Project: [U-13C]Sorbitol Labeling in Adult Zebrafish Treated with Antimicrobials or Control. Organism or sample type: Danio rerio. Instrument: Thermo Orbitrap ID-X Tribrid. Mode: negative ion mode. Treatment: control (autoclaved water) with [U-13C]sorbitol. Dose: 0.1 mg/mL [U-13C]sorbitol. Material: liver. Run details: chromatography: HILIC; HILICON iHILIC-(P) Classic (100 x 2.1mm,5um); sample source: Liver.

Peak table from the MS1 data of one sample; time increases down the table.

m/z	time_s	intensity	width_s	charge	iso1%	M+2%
133.050	282	3.0e3	17	-	-	-
178.072	282	2.8e3	8	-	-	-
154.045	282	2.7e3	8	-	-	-
173.423	283	3.0e3	19	-	-	-
99.009	284	4.1e4	13	1	3	-
143.035	284	3.4e4	10	-	-	-
88.004	284	2.9e3	4	-	-	-
129.019	284	2.7e4	6	-	-	-
142.998	284	7.8e3	10	-	-	-
96.970	284	3.7e3	6	-	-	-
116.072	284	3.3e3	4	-	-	-
206.103	285	7.3e3	8	-	-	-
101.061	285	3.1e3	19	-	-	-
130.088	285	9.3e3	3	-	-	-
281.052	285	7.3e3	11	-	-	-
210.046	285	4.1e3	5	-	-	-
173.011	285	3.3e3	4	-	-	-
141.019	286	6.4e3	4	-	-	-
174.002	286	3.3e3	16	-	-	-
111.009	287	6.1e3	7	-	-	-
206.105	287	4.3e3	4	-	-	-
176.099	287	3.1e3	10	-	-	-
143.036	288	8.9e3	7	-	-	-
157.125	288	5.8e3	21	-	-	-
142.999	288	4.3e3	13	-	-	-
293.178	288	3.9e3	7	-	-	-
94.981	288	3.5e3	3	-	-	-
88.041	288	3.6e3	4	-	-	-
99.009	289	7.4e3	4	-	-	-
111.010	289	3.6e3	5	-	-	-
147.030	289	3.3e3	8	-	-	-
186.045	290	6.6e3	13	-	-	-
143.000	290	3.9e3	5	-	-	-
196.028	290	2.8e3	7	-	-	-
87.009	290	1.7e4	18	-	-	-
171.027	290	1.4e4	18	-	-	-
201.038	290	8.5e3	13	-	-	-
357.106	290	2.7e3	9	-	-	-
201.040	291	5.8e3	11	-	-	-
179.056	291	5.6e3	13	-	-	-
187.042	292	4.4e4	10	1	3	-
186.047	292	4.5e3	10	-	-	-
145.016	292	3.4e3	5	-	-	-
228.995	293	6.6e3	12	-	-	-
99.009	293	7.0e3	7	-	-	-
179.058	293	3.1e3	10	-	-	-
176.094	294	1.2e4	5	-	-	-
88.041	294	3.2e3	5	-	-	-
135.027	294	3.0e3	16	-	-	-
89.051	296	4.7e3	5	-	-	-
171.029	296	8.0e3	13	1	11	-
158.119	296	6.6e3	11	1	10	-
68.996	296	4.4e3	7	-	-	-
123.903	297	9.0e3	6	-	-	-
202.108	297	4.6e3	8	-	-	-
142.021	297	3.6e3	14	-	-	-
88.999	297	2.7e3	6	-	-	-
99.009	298	6.6e3	4	-	-	-
369.068	298	3.3e3	10	-	-	-
158.120	298	3.1e3	12	-	-	-
128.036	299	3.7e3	6	-	-	-
114.937	299	3.6e3	5	-	-	-
202.110	299	2.7e3	10	-	-	-
71.014	299	2.8e3	11	-	-	-
162.984	300	5.3e3	6	-	-	-
262.018	300	3.6e3	10	-	-	-
118.993	300	3.4e3	4	-	-	-
101.025	300	3.3e3	10	-	-	-
262.130	300	2.8e3	10	-	-	-
145.018	300	2.7e3	7	-	-	-
120.039	301	3.4e3	8	-	-	-
73.030	301	7.9e4	2	-	-	-
119.037	301	7.8e3	8	-	-	-
129.019	302	4.2e3	11	-	-	-
116.072	302	3.5e3	7	-	-	-
73.030	302	7.8e4	8	-	-	-
99.009	302	5.6e3	7	-	-	-
147.030	302	4.4e3	19	-	-	-
83.014	302	2.8e3	10	-	-	-
131.091	303	9.2e4	4	-	-	-
160.062	303	2.2e4	10	1	7	-
178.044	303	6.1e3	8	-	-	-
147.045	304	3.7e3	12	-	-	-
165.075	304	1.1e4	9	-	-	-
114.936	304	8.8e3	4	-	-	-
248.975	305	4.5e3	7	-	-	-
135.971	305	2.8e3	20	-	-	-
125.900	306	1.2e4	11	-	-	-
226.075	306	3.7e3	10	-	-	-
151.043	306	3.3e3	10	-	-	-
243.012	306	2.8e3	13	-	-	-
212.090	307	6.6e3	9	-	-	-
114.936	307	8.0e3	3	-	-	-
132.091	307	3.0e3	10	-	-	-
82.041	307	2.7e3	6	-	-	-
187.025	308	3.4e3	10	-	-	-
94.981	308	3.7e4	11	-	-	-
120.038	308	1.8e4	8	-	-	-
212.092	308	3.3e3	10	1	19	-
87.009	308	3.2e3	4	-	-	-
